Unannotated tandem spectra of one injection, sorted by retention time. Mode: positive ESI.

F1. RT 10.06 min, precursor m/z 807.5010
above 10% of base peak: m/z 681.4213,761.4801,762.4852,497.3107,469.9267,533.2664,722.4459,789.5109,721.4549,682.4194,226.9512,639.4018,498.3118,465.2121,301.0802,430.9196,733.4733,248.1442

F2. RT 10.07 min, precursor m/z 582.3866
above 10% of base peak: m/z 579.3514,580.3597,243.1814,439.2260,320.8734,173.0751,579.2820,580.2932,254.2908,572.4049,282.2744,448.8969,580.4801,308.9613,532.4867,548.3694,566.8001,571.9090

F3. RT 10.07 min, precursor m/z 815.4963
above 10% of base peak: m/z 811.5085,226.9495,269.1102,812.5332,268.9274,608.8852,812.5839,299.1888,403.1524,430.9113,375.2490,528.3661,320.8627,349.2679,681.1974,252.8659,813.5061,391.2889

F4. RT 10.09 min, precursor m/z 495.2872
above 10% of base peak: m/z 226.9527,492.5437,158.9622,493.5593,463.2758,493.2132,492.4475,205.1179,390.2850,294.9376,362.9218,411.2480,288.9147,360.3225,155.0761,472.8221,492.1366,139.1361

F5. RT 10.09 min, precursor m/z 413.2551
above 10% of base peak: m/z 411.4728,410.4732,301.1445,411.3367,289.2716,371.1691,235.2123,247.1041,411.1591,295.1059,193.0031,268.2729,347.1431,159.1095,267.2683,343.0578,169.0972,319.1497

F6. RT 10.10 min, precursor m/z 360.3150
above 10% of base peak: m/z 226.9529,358.3763,251.0427,340.1886,249.1763,158.9602,345.3692,301.1986,322.3218,345.2139,358.2359,207.0693,159.1622

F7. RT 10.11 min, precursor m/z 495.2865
above 10% of base peak: m/z 226.9536,492.5506,158.9640,362.9307,290.9198,493.5603,430.9075,414.2167,361.3194,431.1885,464.7846,493.3514,108.0873,296.9077,347.1663,493.7704,395.2795,437.2724

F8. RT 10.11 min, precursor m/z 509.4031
above 10% of base peak: m/z 507.3300,507.8029,256.2617,226.9549,257.2715,361.3360,142.9382,126.0324,383.2332,279.0206,287.1169,417.2520,282.3181,245.0847,485.2613,506.9278,422.2183,270.3198

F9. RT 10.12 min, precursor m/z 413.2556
above 10% of base peak: m/z 410.4742,109.1020,301.1368,137.1272,261.0842,189.0099,350.9365,229.1269,390.7147,128.1143,243.0451,338.3446,245.0598,273.0622,313.2617,302.1437,111.0769,212.0279

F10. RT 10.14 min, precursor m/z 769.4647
above 10% of base peak: m/z 491.2618,519.2953,226.9508,498.9077,767.5159,307.2276,492.2669,362.9369,520.2963,634.8783,401.2975,430.9184,243.0836,111.1190,149.1371,269.9604,469.4179,201.1110

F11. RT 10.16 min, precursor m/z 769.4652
above 10% of base peak: m/z 430.9180,226.9502,491.2592,469.2731,158.9642,566.8911,362.9221,766.5234,498.8975,362.8424,519.2889,492.2672,767.5310,352.9107,203.0623,748.5273,265.9666,225.1581

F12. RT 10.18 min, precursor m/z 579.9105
above 10% of base peak: m/z 226.9502,525.8339,129.9905,544.3215,164.9193,532.7661,548.3639,347.1691,194.1439,148.1125,453.2256,312.3317,571.4141,371.2650,115.1104,480.5717,435.2594,512.8582

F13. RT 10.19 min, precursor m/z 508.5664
above 10% of base peak: m/z 270.3088,441.3167,434.9099,93.9378,422.2451,230.2479,137.0963,435.2337,413.2798,437.6743,177.0692,491.3369,506.5623,233.8830,471.3618,171.0646,254.2849,271.2454

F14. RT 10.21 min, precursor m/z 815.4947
above 10% of base peak: m/z 226.9532,388.8439,357.1297,541.3499,259.1260,546.4833,379.1837,748.5010,811.5425,537.3195,758.2627,293.1948,312.3391,813.5510,439.2676,779.3419,336.8313,718.8269

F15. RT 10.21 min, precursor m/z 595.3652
above 10% of base peak: m/z 184.8868,534.6978,509.2595,519.7006,173.0881,142.9438,320.8732,553.0490,547.3491,526.2989,531.2473,552.8524,593.3231,272.9796,530.9078,179.1470,342.2809,391.8677

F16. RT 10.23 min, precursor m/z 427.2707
above 10% of base peak: m/z 226.9494,425.2085,425.4923,424.7670,324.3049,268.8850,424.5010,158.9654,282.1507,311.2961,288.9338,384.1919,424.2610,395.6512,240.1248,226.9988,425.2641,382.2634

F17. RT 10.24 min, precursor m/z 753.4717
above 10% of base peak: m/z 751.4983,226.9501,349.1973,712.4013,414.2812,717.4406,315.1064,325.2733,275.9340,496.3053,684.5989,446.8795,711.3340,197.1255,303.9132,313.2720,751.3518,284.0661

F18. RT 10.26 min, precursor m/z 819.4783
above 10% of base peak: m/z 517.2761,815.5174,816.5255,817.5130,226.9465,294.9388,751.4973,158.9583,468.1627,159.1148,537.9196,778.3701,128.0669,559.8705,479.2470,515.8876,631.6540,409.1043

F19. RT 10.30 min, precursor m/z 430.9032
above 10% of base peak: m/z 226.9521,428.2845,429.3166,158.9647
below 10%: m/z 415.2545,429.1513,428.7231,159.9711,267.0800,302.1428,320.8733,395.3813,227.9566,427.2881,311.3035,408.2915,197.9733,428.2193

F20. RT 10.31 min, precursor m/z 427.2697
above 10% of base peak: m/z 226.9531,158.9657,425.4929,425.2493,315.1523,346.7211,425.1714,333.3522,342.8151,169.1208,424.7735,226.8878,311.2884,357.8900,395.3775,396.4868,255.0479,129.9930

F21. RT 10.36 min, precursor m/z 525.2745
above 10% of base peak: m/z 523.2781,388.8875,522.5937,388.8506,254.1273,455.2658,494.2416,252.8896,266.2743,393.2246,523.2126,327.2075,226.9450,291.2356,360.1382,411.8748,184.8817,281.9303

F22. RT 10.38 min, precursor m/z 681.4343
above 10% of base peak: m/z 677.4898,678.5055,679.4817,362.9373,405.1251,226.9490,158.9665,356.0846,613.3331,442.8868,329.1732,593.5222,650.9302,456.8884,180.1415,678.4061,148.9081,663.5785

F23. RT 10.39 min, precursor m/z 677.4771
above 10% of base peak: m/z 226.9505,271.0751,189.0888,193.1636,661.4605,537.9327,336.8310,674.4451,422.8228,243.1128,538.9302,105.0709,200.9490,246.8320,261.1158,269.8678,336.9259,286.2401

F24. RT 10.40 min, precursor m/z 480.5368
above 10% of base peak: m/z 441.3021,270.3189,365.8851,371.1497,298.9301,409.8686,413.1913,229.2708,477.2812,129.9882,277.9138,232.1365,345.9019,221.1533,417.2426,477.7528,242.2946,441.3674

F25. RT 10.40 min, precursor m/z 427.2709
above 10% of base peak: m/z 226.9509,424.4903,425.4884,231.0824,425.2663,424.4398,389.3025,397.2393,292.1932,373.2500,417.7550,185.0492,185.8948,179.1757,265.1834,359.9517,362.9265,408.4194

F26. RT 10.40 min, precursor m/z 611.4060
above 10% of base peak: m/z 226.9534,609.3814,572.2989,525.2633,335.2291,608.4510,463.3513,511.2187,294.9451,529.8253,596.8914,573.8521,169.1049,608.7996,158.9639,590.4517,174.9518,353.2171

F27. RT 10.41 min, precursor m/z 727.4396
above 10% of base peak: m/z 320.8596,709.5512,321.8609,392.2453,145.1075,162.9989,279.2625,708.5405,704.4910,226.9547,441.2963,334.2206,280.0213,328.1973,547.4899,597.4166,184.8895,252.8698

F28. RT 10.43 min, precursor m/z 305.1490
above 10% of base peak: m/z 303.1444,303.1083,205.9229,303.1815,158.9642,302.2086,222.7639,284.2943,184.8872

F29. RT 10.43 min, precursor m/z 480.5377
above 10% of base peak: m/z 441.3003,186.0907,444.7407,235.0632,242.2978,478.7725,410.1840,440.2862,228.2750,283.2516,345.9064,476.1719,442.3008,229.2744,284.3312,478.3545,243.2870,327.1893

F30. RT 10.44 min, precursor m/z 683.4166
above 10% of base peak: m/z 226.9544,681.4185,281.0587,525.2919,613.3425,147.1190,362.9263,308.8844,133.0905,403.1086,165.0307,435.1772,522.2448,679.4972,183.0193,339.2172,520.5815,140.0817

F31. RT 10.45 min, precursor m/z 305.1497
above 10% of base peak: m/z 303.1026,263.1625,149.0274,303.1452,205.0443,175.0418

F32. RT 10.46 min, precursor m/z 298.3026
above 10% of base peak: m/z 184.8920,258.2748,240.2360,227.9504,279.0870,252.8693,283.1781,143.9833

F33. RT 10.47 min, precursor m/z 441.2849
above 10% of base peak: m/z 438.2374,439.2804,439.2917,315.1546,158.9694,226.9556,406.2178,218.9929,439.7481,363.6779,439.2386,348.1831,439.7773,109.1036,275.9706,347.7822,315.1028,371.1633

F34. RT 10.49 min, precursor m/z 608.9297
above 10% of base peak: m/z 606.3958,421.3437,469.9237,214.1519,301.2271,117.0879,148.9789,605.3716,441.2852,233.1724,238.9115,124.8333,131.0003,401.9397,529.2958,481.2059,605.7070,217.1590

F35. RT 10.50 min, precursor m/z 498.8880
above 10% of base peak: m/z 226.9513,158.9628,362.9239,495.5703,184.8881,496.4824,227.9518,496.8421,441.2975
below 10%: m/z 479.2387,497.2409,497.2834,457.2595,463.2497,496.3454,496.5662,496.3942,389.1465

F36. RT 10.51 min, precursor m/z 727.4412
above 10% of base peak: m/z 226.9473,320.8670,724.5417,297.0963,725.4078,725.4634,725.7864,270.9549,442.8709,654.4296,540.8458,661.3260,704.4824,441.2968,225.1914,382.1935,456.8595,595.7758

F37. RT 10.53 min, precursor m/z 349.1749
above 10% of base peak: m/z 347.1705,108.0581,196.1290,218.1773,237.0381,242.1270,331.2621,347.2680,157.1475,347.1202

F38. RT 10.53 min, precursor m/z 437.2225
above 10% of base peak: m/z 435.2210,388.8474,434.2824,434.1927,397.2515,322.8831,186.0144,202.9035,171.0048,362.3422,354.7488,301.1296,321.8612,200.9606,435.2968,301.1745

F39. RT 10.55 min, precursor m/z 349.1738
above 10% of base peak: m/z 347.1690,279.0635,281.0285,311.1304,161.1320,320.0254,345.1960

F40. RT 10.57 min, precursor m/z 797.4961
above 10% of base peak: m/z 795.5085,441.2997,430.9146,226.9482,285.0674,442.2930,524.8214,794.5449,592.8015,294.9308,729.4763,136.1086,165.1257,749.4186,491.2635,728.4700,261.2327,353.2691

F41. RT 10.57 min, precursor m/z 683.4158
above 10% of base peak: m/z 681.4531,614.3643,679.4995,677.9569,232.0891,613.2993,226.9533,269.0979,185.8876,347.1336,444.8552,136.1086,429.2245,601.3030,361.9840,681.2173,477.1508,612.3583

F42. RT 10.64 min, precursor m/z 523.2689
above 10% of base peak: m/z 320.8640,442.2909,142.9392,108.0845,521.3455,523.2750,521.5907,200.9612,226.9541,419.3363,162.0582,482.3593,205.9231,317.2053,345.1632,441.3109,465.5318,520.6775

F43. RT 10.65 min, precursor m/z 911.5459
above 10% of base peak: m/z 494.5635,226.9546,495.5705,492.5623,657.3591,496.5923,771.5001,440.9886,227.9571,489.4090,634.9354,636.5060,496.8470,301.1305,641.3909,773.5185,841.5526,129.9955

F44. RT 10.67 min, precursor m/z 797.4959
above 10% of base peak: m/z 441.2964,368.8835,795.5276,445.2561,425.2709,793.5185,164.9250,442.3017,320.8764,659.2572,430.9106,783.6425,795.2405,793.2731,226.9522,728.4622,259.2003,407.2746

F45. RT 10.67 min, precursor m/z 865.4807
above 10% of base peak: m/z 797.5183,442.3014,798.5233,443.3058,799.5276,441.2966
below 10%: m/z 800.5208,444.3069,232.9079,799.6424,226.9476,775.2544,436.8818,450.5143,769.2592

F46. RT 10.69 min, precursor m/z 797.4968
above 10% of base peak: m/z 795.5222,441.2964

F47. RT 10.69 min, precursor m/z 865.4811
above 10% of base peak: m/z 797.5175,798.5217,442.3016,799.5222,443.3044,441.2956
below 10%: m/z 444.3055,800.5270,819.5069,861.5607,728.7752

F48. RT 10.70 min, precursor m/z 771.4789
above 10% of base peak: m/z 493.2771,226.9503,158.9632,494.2742,520.2934,362.9365,519.2940,336.2617,261.2189,498.9105,294.9422,566.8886,701.4124,287.1505,302.1462,491.2668,353.2754,405.2627

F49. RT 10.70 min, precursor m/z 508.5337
above 10% of base peak: m/z 441.2964,256.2646,257.2706,506.3516,142.9415,284.2908,443.2978,271.0889,442.2923,442.3012,267.2003,437.2369,155.0664,180.1737,254.2793,286.3057,306.9076,199.8227

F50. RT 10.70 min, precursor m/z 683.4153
above 10% of base peak: m/z 597.3370,613.3491,536.2083,373.0700,159.1147,226.9498,484.2441,679.1989,127.0800,229.1055,290.2070,125.0199,209.0446,434.3055,680.4650,255.0765,386.2190,320.8554

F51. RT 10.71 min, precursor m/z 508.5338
above 10% of base peak: m/z 441.2975,442.2984,256.2609,506.5634,226.9472,284.2898,256.2967,506.4927,149.1003,439.2471,455.1892,491.4492,242.2829,142.9393,471.0958
below 10%: m/z 147.0684,312.2163,489.4394

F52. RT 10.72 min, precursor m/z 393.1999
above 10% of base peak: m/z 161.1373,270.0841,391.1865,226.9603,155.0616,325.0599,144.1338,327.9350,327.2722,373.7164,352.3695,333.1454

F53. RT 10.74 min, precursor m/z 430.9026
above 10% of base peak: m/z 226.9519,158.9623,429.2455,429.3195
below 10%: m/z 428.2785,428.2366,315.1807,160.9654,429.1666,275.1664,141.0751,127.1452,141.1626,265.9690,320.8643,397.7482,415.2872,227.9642

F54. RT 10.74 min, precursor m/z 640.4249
above 10% of base peak: m/z 637.3922,637.9388,569.3121,570.3215,498.9114,237.2623,452.2344,427.3206,437.1432,575.2990,188.1516,250.0100,298.9687,608.2513,595.8383,109.1035,214.1514,392.8338

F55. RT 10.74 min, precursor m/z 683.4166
above 10% of base peak: m/z 681.3768,378.9865,362.9303,680.4468,444.8793,135.1163,523.4600,340.1710,361.1354,613.5584,285.1339,613.3548,436.8603,475.8246,548.0802,189.0043,288.9203,642.6458

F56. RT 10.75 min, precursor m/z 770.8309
above 10% of base peak: m/z 226.9540,430.9125,498.9028,634.8777,566.8895,362.9309,227.9578,566.8607,767.5406,702.8570,206.9352,355.2370,264.2030,156.9532,335.2533,158.9638,272.2011,637.8819

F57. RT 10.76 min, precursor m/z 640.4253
above 10% of base peak: m/z 638.6682,226.9529,441.2959,268.9534,570.3102,569.3145,283.2589,359.2654,638.3439,243.1658,469.9557,638.7462,389.2521,553.3586,638.4904,132.9894,296.9656,575.5754

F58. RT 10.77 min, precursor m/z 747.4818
above 10% of base peak: m/z 709.3820,711.3821,710.3834,745.5352,375.2487,745.4409,296.2938,745.4880,270.8923,377.1519,396.8474,573.2382,158.9657,267.0084,707.5646,226.9483,288.1831,300.2810

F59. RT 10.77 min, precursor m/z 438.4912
above 10% of base peak: m/z 315.0956,310.3445,316.1847,337.1967,285.7422,226.9417,248.9693,315.1478,111.1145,180.1764,242.2869,412.0035,419.3803,267.1450,279.1466,395.1840,395.9400,406.7206

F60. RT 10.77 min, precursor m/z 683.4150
above 10% of base peak: m/z 614.3376,261.1289,613.3257,271.9224,263.9020,345.2217,650.4058,311.1408,265.9688,414.7672,271.1577,169.0741,204.0649,312.3145,404.9605,669.4725,142.9391,254.2951

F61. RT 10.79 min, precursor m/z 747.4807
above 10% of base peak: m/z 709.3799,710.3831,226.9496,745.4177,375.2575,745.4673,200.9569,474.9331,683.4243,320.8694,395.2443,711.3820,695.3575,743.8112,270.9635,164.9227,331.2415,415.4292

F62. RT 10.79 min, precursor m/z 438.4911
above 10% of base peak: m/z 301.1687,436.2082,280.8790,371.1743,408.3326,186.2214,214.2525,250.1080,352.8185,253.8770,315.1456,353.0428,299.3203,173.1173,284.2982

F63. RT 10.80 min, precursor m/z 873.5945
above 10% of base peak: m/z 455.3151,441.2963,456.3194,226.9515,442.3000,594.2787,871.5751,873.5897,457.2729,430.9129,593.2756,458.2782,439.5078,443.3038,171.0080,457.3197,583.8763,226.8973

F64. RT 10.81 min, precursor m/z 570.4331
above 10% of base peak: m/z 362.9311,430.9134,226.9542,568.3154,158.9646,242.9307,492.3948,496.5725,254.2768,431.9184,522.5685,227.2077,551.4738,530.5349,505.3164,551.3109,173.0834,246.0706

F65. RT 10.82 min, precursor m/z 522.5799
above 10% of base peak: m/z 142.9370,520.5837,268.3038,184.8871,456.3095,135.0842,320.8632,271.2962,478.3207,236.2400,104.1330,519.5670,455.3141,104.8939,221.1366,270.2762,251.2110,130.0796

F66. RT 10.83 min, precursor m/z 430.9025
above 10% of base peak: m/z 226.9527,158.9647,429.3198
below 10%: m/z 149.0249,228.9584,362.9219,227.9507,265.9606,398.6939,167.0312,429.1707,428.3544,429.2695,416.2488,58.0033,90.9791,141.1663,415.2403

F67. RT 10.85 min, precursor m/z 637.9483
above 10% of base peak: m/z 430.9172,226.9525,362.9286,158.9625,569.3080,635.5386,500.9189,571.4570,477.6981,498.8992,214.1589,332.2237,634.4274,636.4041,185.1284,200.9545,272.1949,227.9643

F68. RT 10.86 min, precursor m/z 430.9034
above 10% of base peak: m/z 226.9514,158.9645,429.3191,227.9557
below 10%: m/z 429.2501,149.0204,415.2605,428.2977,167.0327,320.8689,294.9323,429.1685,196.9805,256.2383,90.9816,391.3684,428.2182,122.0890

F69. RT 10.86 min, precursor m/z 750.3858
above 10% of base peak: m/z 709.3823,711.3797,710.3813,712.3799,748.5049,747.8475,746.8557
below 10%: m/z 747.5026,693.3395,683.4283,713.3738,694.3508,611.4562,401.2849,655.3161,419.0713,480.8566

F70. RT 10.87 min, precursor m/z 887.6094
above 10% of base peak: m/z 455.3135,456.3122,607.2844,226.9493,885.5891,887.6056,548.2818,363.9246,645.6213,608.2897
below 10%: m/z 457.3262,457.2782,270.9746,300.0814,815.4873,362.9335,294.9323,315.1512

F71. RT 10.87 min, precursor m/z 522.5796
above 10% of base peak: m/z 455.3134,520.3305,520.5847,142.9405,184.8884,405.1333,520.4866,185.8900,456.3169,226.9630,300.1952,442.3112,223.1325,218.9134,388.8575,207.1701,256.2606,265.9594

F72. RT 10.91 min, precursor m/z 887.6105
above 10% of base peak: m/z 455.3124,456.3175,607.2953
below 10%: m/z 885.5784,226.9503,457.3164,438.5027

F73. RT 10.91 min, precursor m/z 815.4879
above 10% of base peak: m/z 747.5010,226.9526,748.5146,813.5625,455.3072,270.9731,402.7530,197.9843,158.9617,195.1411,320.8698,350.1240,669.4162,457.3060,566.9091,271.9876,812.7734,133.9805

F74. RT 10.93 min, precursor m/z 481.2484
above 10% of base peak: m/z 441.2979,442.2987,433.3252,303.9200,479.2702,149.0272,355.7583,230.9286,239.0803,295.1644,437.2344,350.9659,479.4735,141.1634,447.3463,445.7650,479.2164,150.0177

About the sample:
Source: Cyanobacteria
Mass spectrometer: maXis
Preparation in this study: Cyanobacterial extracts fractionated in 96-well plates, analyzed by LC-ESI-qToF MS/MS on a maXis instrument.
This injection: method: LC-ESI-qToF MS/MS, maXis
Project: Cyanobacteria
